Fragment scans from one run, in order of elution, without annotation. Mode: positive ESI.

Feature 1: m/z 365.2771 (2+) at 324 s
203.0522  1.000
185.0417  0.435
307.2714  0.063
365.2742  0.047
126.0525  0.043
262.2132  0.036
240.2321  0.030

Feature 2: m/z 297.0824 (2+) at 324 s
299.0609  1.000
283.0297  0.209
281.0502  0.086
266.9982  0.042
91.0573  0.032
73.0467  0.023
225.0422  0.023

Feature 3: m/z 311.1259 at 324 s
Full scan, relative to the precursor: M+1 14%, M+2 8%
142.9383  1.000
311.1238  0.560
90.4540  0.064
119.5677  0.062
53.8511  0.062
56.0251  0.059
118.4302  0.058
95.2725  0.052

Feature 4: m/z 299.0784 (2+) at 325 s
301.0586  1.000
285.0278  0.172
283.0475  0.074
268.9972  0.034
227.0404  0.022
91.0572  0.021

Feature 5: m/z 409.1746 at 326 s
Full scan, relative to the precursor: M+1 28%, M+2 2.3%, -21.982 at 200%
409.1738  1.000
363.2314  0.231
62.9817  0.048
143.0582  0.046
355.2159  0.045
267.7050  0.041
99.1322  0.040
186.8636  0.038
133.1330  0.037
82.0233  0.036

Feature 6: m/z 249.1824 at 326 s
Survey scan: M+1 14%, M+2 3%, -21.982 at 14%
249.1817  1.000
110.4009  0.069
210.6700  0.059
222.4422  0.056
182.1583  0.055
80.0662  0.055
140.6230  0.053
80.1298  0.047
52.2138  0.042

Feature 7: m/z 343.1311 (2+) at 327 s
240.2316  1.000
343.1304  0.056

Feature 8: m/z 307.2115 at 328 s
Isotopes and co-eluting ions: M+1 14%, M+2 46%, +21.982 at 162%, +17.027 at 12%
164.9204  1.000
171.0139  0.353
107.0853  0.200
215.1433  0.198
189.0732  0.159
125.1615  0.143
258.2659  0.130

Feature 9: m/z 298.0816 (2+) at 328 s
300.0614  1.000
284.0300  0.190
282.0509  0.091
267.9986  0.036
91.0572  0.030

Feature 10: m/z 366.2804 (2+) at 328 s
203.0518  1.000
204.0550  0.967
308.2744  0.770
366.2804  0.659
185.0419  0.484
263.2164  0.456
186.0459  0.442
126.0525  0.420
241.2346  0.299
262.2134  0.131

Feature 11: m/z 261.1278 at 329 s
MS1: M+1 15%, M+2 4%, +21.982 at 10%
261.1282  1.000
243.2111  0.499
72.0443  0.438
138.1770  0.420
59.0673  0.398

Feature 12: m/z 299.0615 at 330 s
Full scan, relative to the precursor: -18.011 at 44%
285.0273  1.000
283.0487  0.490
299.0600  0.290
268.9963  0.156
91.0574  0.080
73.0469  0.075
227.0398  0.074
267.0181  0.072
284.0284  0.065
59.0043  0.046

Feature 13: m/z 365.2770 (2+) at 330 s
203.0522  1.000
185.0418  0.406
307.2710  0.165
365.2760  0.164
262.2137  0.119
126.0523  0.106
240.2317  0.068

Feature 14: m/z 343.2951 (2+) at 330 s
240.2316  1.000
183.1737  0.021

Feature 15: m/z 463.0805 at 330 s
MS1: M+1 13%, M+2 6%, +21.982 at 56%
343.1307  1.000
164.9200  0.873
312.0086  0.063
406.1689  0.061
409.6948  0.060
272.2047  0.060
89.0423  0.058
372.4246  0.056
214.2113  0.054
130.9690  0.047

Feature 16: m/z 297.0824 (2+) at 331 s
299.0608  1.000
283.0298  0.201
281.0501  0.094
91.0572  0.034
266.9980  0.033
225.0422  0.028
73.0467  0.022

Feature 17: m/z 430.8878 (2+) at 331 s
98.9840  1.000
208.9528  0.099
74.9996  0.099
210.9499  0.074
174.1475  0.022

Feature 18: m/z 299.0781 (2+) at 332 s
301.0585  1.000
285.0272  0.185
283.0487  0.095
268.9964  0.029

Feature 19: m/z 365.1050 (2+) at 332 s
365.1043  1.000
203.0522  0.938
185.0418  0.409
307.2711  0.062
262.2142  0.047
126.0526  0.044
240.2319  0.036

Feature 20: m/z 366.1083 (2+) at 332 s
366.1080  1.000
204.0558  0.566
203.0523  0.505
186.0466  0.181
185.0421  0.163
126.0522  0.110
308.2734  0.109
263.2148  0.057
183.7404  0.045
249.1081  0.044

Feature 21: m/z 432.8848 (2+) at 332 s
98.9839  1.000
210.9496  0.105
208.9524  0.095
74.9996  0.055
76.9967  0.032
455.6757  0.026
104.9925  0.023
212.9467  0.022
283.2418  0.022
116.9948  0.021

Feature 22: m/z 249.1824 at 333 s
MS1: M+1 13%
249.1818  1.000
184.9534  0.033
91.0541  0.029
206.9384  0.026
63.0179  0.020

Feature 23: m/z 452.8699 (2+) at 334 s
272.0833  1.000
450.1758  0.777
229.5910  0.704
89.8634  0.698
159.9997  0.681
114.0293  0.678
79.6678  0.675
174.8256  0.666
64.4674  0.647
98.9088  0.601

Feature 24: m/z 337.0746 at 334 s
337.0754  1.000
175.8989  0.140
191.8967  0.139
231.7968  0.136
306.9765  0.130
108.9837  0.129
289.0103  0.122

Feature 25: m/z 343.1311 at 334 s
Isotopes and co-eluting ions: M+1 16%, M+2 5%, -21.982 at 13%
240.2317  1.000
343.1306  0.643
123.0411  0.027
269.1903  0.023
162.0730  0.022

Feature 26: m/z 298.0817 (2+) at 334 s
300.0616  1.000
284.0302  0.185
282.0507  0.103
267.9987  0.022

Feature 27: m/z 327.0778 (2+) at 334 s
327.0772  1.000
98.9840  0.382
233.0357  0.139
95.0159  0.103
153.0695  0.074
251.0459  0.060
174.9918  0.043
77.0051  0.041
229.1002  0.032
152.0619  0.024

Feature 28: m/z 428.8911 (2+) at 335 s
98.9840  1.000
208.9529  0.180
74.9996  0.101
318.9199  0.032
116.9946  0.023
91.9919  0.023

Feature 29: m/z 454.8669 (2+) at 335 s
360.7791  1.000
75.6906  0.997
128.2394  0.997
174.8804  0.916
100.4688  0.881
69.6034  0.873
103.0131  0.865
181.9965  0.865
60.5741  0.841
248.2909  0.828

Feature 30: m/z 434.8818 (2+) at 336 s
98.9840  1.000
210.9499  0.108
76.9966  0.054
74.9994  0.042
208.9529  0.041
212.9476  0.036
91.9970  0.022

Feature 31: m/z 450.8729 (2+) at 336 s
215.9574  1.000
150.5886  0.996
118.8103  0.922
273.3278  0.920
95.0364  0.890
203.7935  0.889
53.7499  0.876
241.4892  0.873
125.9619  0.861
229.7197  0.849

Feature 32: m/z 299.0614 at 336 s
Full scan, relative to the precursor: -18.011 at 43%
285.0273  1.000
299.0616  0.536
283.0494  0.384
91.0573  0.194
268.9960  0.152
267.0159  0.081
227.0391  0.079
73.0469  0.077
196.9173  0.052
51.9734  0.042

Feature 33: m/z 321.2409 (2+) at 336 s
98.9840  1.000
149.1322  0.308
303.2305  0.238
321.2393  0.224
89.0596  0.190
109.1009  0.160
123.1162  0.139
285.2206  0.122
107.0851  0.082
257.2253  0.076

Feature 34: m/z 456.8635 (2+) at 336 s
306.0436  1.000
272.7947  0.996
138.0432  0.936
85.9811  0.910
165.2303  0.872
77.5558  0.868
367.9061  0.858
200.6597  0.856
86.8807  0.835
174.3207  0.794

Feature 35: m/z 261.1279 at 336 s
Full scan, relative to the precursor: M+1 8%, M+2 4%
261.1287  1.000
178.9604  0.645
162.9932  0.451
141.8859  0.433
69.9521  0.397

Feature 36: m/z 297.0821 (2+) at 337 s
299.0609  1.000
283.0298  0.195
281.0501  0.093
91.0572  0.037
266.9981  0.035
73.0467  0.029
225.0424  0.027

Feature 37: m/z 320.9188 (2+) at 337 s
98.9840  1.000
89.0598  0.108
149.1319  0.089
74.9996  0.073
303.2308  0.068
123.1163  0.050
71.0855  0.048
107.0853  0.045
285.2216  0.033
80.9476  0.032

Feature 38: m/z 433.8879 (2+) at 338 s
98.9840  1.000
210.9501  0.055
208.9533  0.048
74.9995  0.036
209.9565  0.033
76.0027  0.032
211.9523  0.027
244.6036  0.024

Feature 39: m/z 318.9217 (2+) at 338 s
98.9840  1.000
74.9995  0.097
208.9527  0.057

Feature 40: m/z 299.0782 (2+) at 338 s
301.0584  1.000
285.0274  0.195
283.0487  0.104
268.9957  0.031

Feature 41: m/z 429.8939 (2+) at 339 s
98.9840  1.000
208.9520  0.103
74.9994  0.055
209.9568  0.049
116.9947  0.038
76.0026  0.029
89.3390  0.021
120.9669  0.020

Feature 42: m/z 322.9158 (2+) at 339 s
98.9840  1.000
164.9199  0.049
74.9995  0.048
210.9499  0.038
262.2141  0.028
116.9952  0.023
274.3025  0.022
104.3456  0.022
100.9880  0.021
104.1276  0.021

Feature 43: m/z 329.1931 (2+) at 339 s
98.9839  1.000
174.9914  0.088
197.0789  0.075
176.9879  0.061
123.0416  0.053
91.9914  0.051
294.0266  0.049
255.1222  0.045
186.2155  0.044
215.7500  0.042

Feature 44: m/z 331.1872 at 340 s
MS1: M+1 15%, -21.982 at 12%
171.0137  1.000
331.1865  0.792
239.1127  0.445
98.9840  0.400
153.0032  0.192
223.1175  0.183
307.2105  0.156
155.0188  0.142
104.9920  0.053
64.0702  0.044

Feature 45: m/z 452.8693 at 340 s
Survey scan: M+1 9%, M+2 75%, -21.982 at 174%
172.9758  1.000
452.8691  0.852
259.5886  0.593
217.3149  0.477
379.2520  0.464
132.3907  0.424
63.1334  0.390
60.6018  0.345

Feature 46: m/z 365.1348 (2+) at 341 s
203.0522  1.000
185.0417  0.424

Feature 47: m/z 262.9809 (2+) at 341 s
104.9920  1.000
164.9200  0.124
95.0853  0.071
81.0696  0.066
142.9386  0.062
147.1162  0.059
109.1007  0.049
144.1706  0.036
89.5112  0.031
79.0971  0.029

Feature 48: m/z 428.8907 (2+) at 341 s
98.9840  1.000
208.9528  0.176
74.9995  0.108

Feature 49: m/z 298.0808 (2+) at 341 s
300.0615  1.000
284.0302  0.176
282.0511  0.101
267.9987  0.032
91.0570  0.021

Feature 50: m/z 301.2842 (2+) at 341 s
240.2315  1.000
303.0555  0.053
301.2843  0.045

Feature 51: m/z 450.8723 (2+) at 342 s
172.9761  1.000
450.8734  0.771
272.8180  0.690
313.7974  0.643
180.4236  0.576
190.0770  0.548
416.4453  0.532
91.9322  0.524
66.2403  0.516
114.2384  0.513

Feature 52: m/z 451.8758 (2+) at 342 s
57.0700  1.000
89.0592  0.754
144.3107  0.746
174.2171  0.738
331.6031  0.713
177.1140  0.704
126.4539  0.658
356.3942  0.658
73.8062  0.628
77.5798  0.610

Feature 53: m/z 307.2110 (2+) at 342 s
164.9201  1.000
171.0135  0.274
120.9464  0.084
60.5457  0.077
119.4957  0.077
62.7908  0.075
106.0902  0.074
57.0886  0.064
68.1725  0.061

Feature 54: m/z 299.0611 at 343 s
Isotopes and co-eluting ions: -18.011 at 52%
285.0270  1.000
283.0484  0.446
299.0609  0.274
91.0569  0.100
227.0405  0.089
73.0469  0.088
268.9959  0.069
253.1934  0.062
164.9199  0.050
91.9918  0.049

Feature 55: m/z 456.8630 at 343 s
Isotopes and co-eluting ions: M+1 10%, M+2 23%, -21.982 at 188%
171.8190  1.000
273.2218  0.913
102.8710  0.827
180.1006  0.820
225.1365  0.812
61.0684  0.650
62.0430  0.635

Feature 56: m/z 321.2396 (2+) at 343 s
98.9840  1.000
74.9996  0.081
321.2393  0.047
208.9533  0.037
210.9501  0.030
89.0594  0.028

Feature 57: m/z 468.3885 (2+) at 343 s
89.0595  1.000
133.0857  0.457
57.0699  0.268
71.0854  0.262
85.1009  0.227
283.1743  0.099
294.4192  0.088
103.2233  0.087
73.0647  0.083
281.1727  0.077

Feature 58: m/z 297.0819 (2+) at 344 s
299.0609  1.000
283.0297  0.203
281.0500  0.085
266.9981  0.035
91.0572  0.033
73.0466  0.023
225.0424  0.023

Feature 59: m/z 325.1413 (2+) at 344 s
98.9840  1.000
142.9384  0.599
325.1435  0.384
85.0281  0.074
124.3891  0.068
109.8691  0.065
92.5733  0.062
171.7477  0.061
103.1378  0.059
270.3863  0.058

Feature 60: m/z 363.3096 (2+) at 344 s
89.0596  1.000
57.0700  0.645
149.0232  0.493
133.0856  0.284
71.0854  0.262
85.1010  0.139
104.9920  0.113
162.3161  0.081
107.0695  0.077
354.3390  0.072

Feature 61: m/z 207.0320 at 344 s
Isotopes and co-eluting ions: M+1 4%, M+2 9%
91.0540  1.000
189.1635  0.794
207.0306  0.732
109.1006  0.670
129.0690  0.657
60.0556  0.629
91.9922  0.544
133.1013  0.544
90.8979  0.433

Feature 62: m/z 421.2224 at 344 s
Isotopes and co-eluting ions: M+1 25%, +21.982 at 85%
341.2652  1.000
353.2729  0.036
121.0364  0.031
365.0398  0.031
54.9735  0.026

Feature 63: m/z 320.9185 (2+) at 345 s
98.9840  1.000
74.9995  0.070
210.9496  0.042
89.0592  0.032
208.9525  0.021

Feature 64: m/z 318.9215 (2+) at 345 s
98.9840  1.000
89.0596  0.148
74.9995  0.088
208.9529  0.084
57.0700  0.067
71.0856  0.044
151.0965  0.027
133.0858  0.022

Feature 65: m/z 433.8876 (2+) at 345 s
98.9840  1.000
208.9522  0.048
210.9499  0.045
74.9995  0.038
211.9529  0.032
209.9574  0.022

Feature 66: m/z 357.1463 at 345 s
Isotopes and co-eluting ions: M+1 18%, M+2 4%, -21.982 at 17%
357.1460  1.000
95.0156  0.053
209.0780  0.020
245.2943  0.013
290.1555  0.013
268.8216  0.013
172.9020  0.012
106.8486  0.012
233.9135  0.012
57.0699  0.011

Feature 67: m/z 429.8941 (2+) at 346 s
98.9840  1.000
208.9527  0.116
74.9996  0.053
209.9565  0.048
76.0028  0.031
173.1005  0.024
215.6949  0.024
121.0639  0.022
122.9907  0.021
89.0598  0.020

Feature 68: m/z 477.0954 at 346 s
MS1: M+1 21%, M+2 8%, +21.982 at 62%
164.9202  1.000
357.1459  0.926
111.9729  0.044
139.9698  0.041
104.0117  0.041
120.8927  0.037
57.0067  0.035
62.9260  0.035

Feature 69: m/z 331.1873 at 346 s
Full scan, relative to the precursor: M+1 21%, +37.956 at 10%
171.0135  1.000
239.1122  0.390
331.1845  0.366
98.9840  0.234
153.0031  0.230
223.1172  0.203
155.0186  0.202
307.2103  0.197
91.9913  0.069
221.1021  0.057

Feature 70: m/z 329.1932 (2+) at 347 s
98.9839  1.000
209.0957  0.569
329.1981  0.150
131.0485  0.111
123.0416  0.091
174.9924  0.073
197.0787  0.070
181.0826  0.055
108.6025  0.050
244.7129  0.049

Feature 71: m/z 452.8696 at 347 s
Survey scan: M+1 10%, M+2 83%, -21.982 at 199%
250.7039  1.000
446.7091  0.988
391.2241  0.948
272.3752  0.896
107.4275  0.855
178.4479  0.834
272.2685  0.823
67.2526  0.742
51.2460  0.615

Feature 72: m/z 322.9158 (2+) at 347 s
98.9840  1.000
76.9964  0.070
164.9198  0.065
74.9996  0.054
210.9502  0.044
174.4103  0.031
70.6554  0.030
60.2153  0.029
62.9816  0.029
139.0608  0.027

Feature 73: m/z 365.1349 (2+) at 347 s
203.0522  1.000
185.0418  0.439

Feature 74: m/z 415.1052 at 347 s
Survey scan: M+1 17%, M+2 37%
357.1458  1.000
80.9477  0.124
215.4872  0.050
346.4642  0.044
311.1917  0.038
126.4168  0.036
136.4442  0.036
139.2304  0.034
53.3648  0.026

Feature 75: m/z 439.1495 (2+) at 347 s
357.1458  1.000
98.9840  0.125
204.1051  0.041
131.3850  0.032
318.2981  0.032
248.1951  0.031
69.0017  0.030
108.8671  0.029
58.8518  0.028
113.0335  0.028

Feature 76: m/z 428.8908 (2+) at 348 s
98.9840  1.000
208.9528  0.182
74.9995  0.095
318.9217  0.021

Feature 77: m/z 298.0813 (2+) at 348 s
300.0614  1.000
284.0303  0.182
282.0503  0.102
267.9989  0.025
91.0572  0.022

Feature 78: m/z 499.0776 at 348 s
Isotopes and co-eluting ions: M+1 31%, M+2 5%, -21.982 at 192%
164.9201  1.000
357.1461  0.045
144.2382  0.034
60.4864  0.033
120.7715  0.030
339.2833  0.029
86.7649  0.028
54.4318  0.022
54.5825  0.022

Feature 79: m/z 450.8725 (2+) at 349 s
272.1451  1.000
176.6121  0.783
272.8020  0.760
98.2030  0.750
59.1015  0.727
141.9085  0.692
175.3552  0.676
90.3334  0.672
86.1224  0.658
120.3276  0.648

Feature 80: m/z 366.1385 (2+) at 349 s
204.0558  1.000
203.0523  0.836
186.0451  0.474
185.0422  0.459
366.1405  0.452
91.9981  0.114
240.3715  0.065
158.0394  0.063
110.5486  0.055
89.3980  0.055

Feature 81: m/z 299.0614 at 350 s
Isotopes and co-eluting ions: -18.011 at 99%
285.0269  1.000
283.0481  0.395
299.0618  0.375
268.9963  0.177
91.0572  0.072
73.0467  0.057
285.7721  0.053
267.0163  0.053
100.0825  0.048
89.0215  0.045

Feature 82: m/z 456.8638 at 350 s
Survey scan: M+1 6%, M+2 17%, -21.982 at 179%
272.1552  1.000
171.0135  0.885
318.3360  0.859
116.8723  0.818
162.0175  0.792
175.0186  0.712
56.9580  0.583

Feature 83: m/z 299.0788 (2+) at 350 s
301.0583  1.000
285.0268  0.216
283.0478  0.103
73.0466  0.022
91.0572  0.022
268.9961  0.022

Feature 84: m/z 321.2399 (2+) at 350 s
98.9839  1.000
321.2395  0.464
89.0596  0.186
303.2323  0.124
80.9472  0.066
128.8260  0.064
103.4489  0.063
113.3272  0.063
74.9993  0.055
95.0849  0.052

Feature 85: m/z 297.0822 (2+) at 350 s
299.0609  1.000
283.0297  0.189
281.0501  0.090
266.9983  0.040
91.0573  0.034
73.0467  0.023
225.0424  0.023

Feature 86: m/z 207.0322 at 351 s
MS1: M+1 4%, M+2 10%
95.0854  1.000
207.0316  0.915
109.1011  0.846
179.0853  0.784
81.0697  0.756
189.1626  0.612
60.0555  0.575
123.0798  0.523
114.9851  0.507

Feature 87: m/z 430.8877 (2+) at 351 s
98.9839  1.000
208.9529  0.112
74.9995  0.077
210.9499  0.061
320.9182  0.025

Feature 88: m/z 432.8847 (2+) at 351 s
98.9840  1.000
210.9493  0.072
208.9527  0.068
74.9996  0.065
76.9966  0.032

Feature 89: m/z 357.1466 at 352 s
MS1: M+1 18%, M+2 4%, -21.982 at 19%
357.1461  1.000
95.0158  0.049
91.9970  0.013
193.8056  0.011
226.0326  0.011
76.0356  0.010
69.0809  0.009

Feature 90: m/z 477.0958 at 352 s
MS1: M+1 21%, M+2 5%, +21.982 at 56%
357.1458  1.000
164.9203  0.921
356.0591  0.073
92.0529  0.071
315.6973  0.067
301.6850  0.065
162.1302  0.065
87.9863  0.056

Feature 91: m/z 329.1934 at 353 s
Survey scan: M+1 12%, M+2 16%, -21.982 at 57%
98.9839  1.000
209.0959  0.644
123.0408  0.105
197.0785  0.079
131.0485  0.063
105.0335  0.057
81.9176  0.057
164.9203  0.048
56.0065  0.046
51.0029  0.042

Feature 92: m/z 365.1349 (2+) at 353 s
203.0522  1.000
185.0417  0.454

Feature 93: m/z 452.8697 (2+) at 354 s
371.1623  1.000
340.2479  0.777
83.6579  0.728
259.9876  0.704
298.6376  0.687
222.6121  0.685
241.2502  0.680
215.3025  0.678
356.3851  0.670
168.4093  0.650

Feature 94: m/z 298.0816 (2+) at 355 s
300.0613  1.000
284.0303  0.205
282.0502  0.107
267.9974  0.036
91.0569  0.022
73.0465  0.020

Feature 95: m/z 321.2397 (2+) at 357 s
321.2386  1.000
98.9841  0.521
137.7342  0.107
343.3063  0.100
272.8798  0.096
165.1611  0.094
123.0804  0.091
149.5795  0.086
80.9477  0.082
109.8032  0.081

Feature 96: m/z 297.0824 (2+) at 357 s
299.0609  1.000
283.0297  0.194
281.0501  0.096
266.9987  0.033
91.0572  0.027
225.0427  0.023

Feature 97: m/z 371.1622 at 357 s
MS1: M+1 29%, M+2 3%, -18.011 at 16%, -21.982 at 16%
371.1614  1.000
102.9382  0.080
215.0222  0.079
260.1710  0.070
119.9517  0.064

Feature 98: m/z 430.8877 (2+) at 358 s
98.9840  1.000
208.9526  0.108
74.9996  0.075
210.9499  0.071
371.1627  0.025
177.4988  0.022
145.7358  0.021

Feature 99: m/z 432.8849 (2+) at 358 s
98.9839  1.000
210.9497  0.089
74.9996  0.062
208.9527  0.054
228.8386  0.031
104.9926  0.030
372.2763  0.030
276.3190  0.030
264.9521  0.029
341.6229  0.028

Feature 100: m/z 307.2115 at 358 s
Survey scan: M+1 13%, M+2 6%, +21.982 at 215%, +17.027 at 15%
164.9203  1.000
171.0136  0.233
239.1126  0.112
153.0029  0.112
83.0850  0.077
89.0374  0.069
54.9857  0.066

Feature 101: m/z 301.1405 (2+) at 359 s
301.1412  1.000
303.0570  0.584
285.0482  0.160
174.4696  0.116
251.6068  0.111
142.4747  0.111
84.1030  0.102
127.8001  0.101
198.7406  0.099
225.3963  0.099

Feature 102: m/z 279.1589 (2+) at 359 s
149.0230  1.000
57.0700  0.204
223.0754  0.035
104.2692  0.021

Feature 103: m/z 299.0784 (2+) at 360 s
301.0585  1.000
285.0267  0.201
283.0476  0.107
268.9958  0.041
91.0573  0.021

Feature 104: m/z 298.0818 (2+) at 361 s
300.0614  1.000
284.0306  0.220
282.0507  0.096
267.9988  0.032
266.0188  0.023

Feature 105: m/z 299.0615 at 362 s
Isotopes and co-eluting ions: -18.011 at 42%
285.0270  1.000
283.0480  0.429
299.0614  0.228
268.9963  0.209
73.0467  0.109
91.0573  0.103
227.0406  0.083
57.0701  0.049
101.9164  0.048
258.9169  0.048

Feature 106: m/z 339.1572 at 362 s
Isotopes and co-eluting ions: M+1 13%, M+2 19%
142.9384  1.000
339.1552  0.841
164.9200  0.175
249.7194  0.097
251.9004  0.096
280.8969  0.091
79.1112  0.089

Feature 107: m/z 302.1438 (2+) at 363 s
302.1441  1.000
304.0553  0.192
77.5370  0.148
273.9088  0.148
210.2648  0.135
256.2116  0.128
67.6887  0.125
145.5019  0.125
260.8242  0.123
277.8535  0.120

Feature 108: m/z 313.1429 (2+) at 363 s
91.0540  1.000
149.0229  0.415
299.0604  0.074
57.0699  0.037
95.0854  0.031
181.0837  0.030
250.8264  0.025
151.9012  0.024
173.5791  0.022
137.8791  0.022

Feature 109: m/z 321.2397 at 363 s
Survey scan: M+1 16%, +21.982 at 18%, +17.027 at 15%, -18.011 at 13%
321.2382  1.000
98.9841  0.439
290.5768  0.138
290.3798  0.132
194.2577  0.120
89.6273  0.112
71.1917  0.105
89.1537  0.104
53.1678  0.100
65.7706  0.097

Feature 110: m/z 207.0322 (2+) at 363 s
225.0424  1.000
227.0217  0.191
151.0282  0.049
150.0268  0.024
209.0115  0.021
109.1010  0.020

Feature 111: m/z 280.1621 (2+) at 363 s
150.0264  1.000
149.0231  0.903
57.0700  0.213
58.0733  0.072
145.9948  0.050
272.6006  0.046
142.3024  0.045
174.7330  0.044
229.5215  0.042
90.8343  0.039

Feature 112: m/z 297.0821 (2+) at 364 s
299.0610  1.000
283.0298  0.194
281.0501  0.088
266.9984  0.035
91.0572  0.031
225.0423  0.023
73.0467  0.022

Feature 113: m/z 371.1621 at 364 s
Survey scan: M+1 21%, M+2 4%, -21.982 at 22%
371.1618  1.000
268.2610  0.050
271.9474  0.019
137.8435  0.018

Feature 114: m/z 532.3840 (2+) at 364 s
89.0594  1.000
133.0856  0.776
57.0699  0.594
277.2179  0.494
121.0645  0.474
165.0909  0.424
233.1898  0.348
403.2313  0.232
177.1119  0.223
209.1176  0.176

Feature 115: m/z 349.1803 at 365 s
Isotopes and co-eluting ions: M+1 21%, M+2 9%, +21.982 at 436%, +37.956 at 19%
149.0228  1.000
108.9642  0.562
81.9914  0.429
57.0699  0.382

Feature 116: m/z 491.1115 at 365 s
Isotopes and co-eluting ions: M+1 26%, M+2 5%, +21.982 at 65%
371.1622  1.000
164.9204  0.835
184.0728  0.052
286.2474  0.044
150.1479  0.042
169.9664  0.038
204.9349  0.037

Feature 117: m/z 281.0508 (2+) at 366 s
299.0610  1.000
283.0299  0.241
281.0502  0.091
266.9983  0.041
91.0573  0.025

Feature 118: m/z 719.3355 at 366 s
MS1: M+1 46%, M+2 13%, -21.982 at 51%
371.1620  1.000
298.7386  0.037
248.0485  0.036
484.6856  0.036
338.7834  0.034
438.0782  0.033

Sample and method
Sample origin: Homo sapiens
Instrument: Thermo Q Exactive Orbitrap
Strain: A549
Time: 24 hours
Genotype: wild type
Treatment: 13C3 serine tracer
Material: lung cancer cells
Method: reversed phase C18, positive mode
Data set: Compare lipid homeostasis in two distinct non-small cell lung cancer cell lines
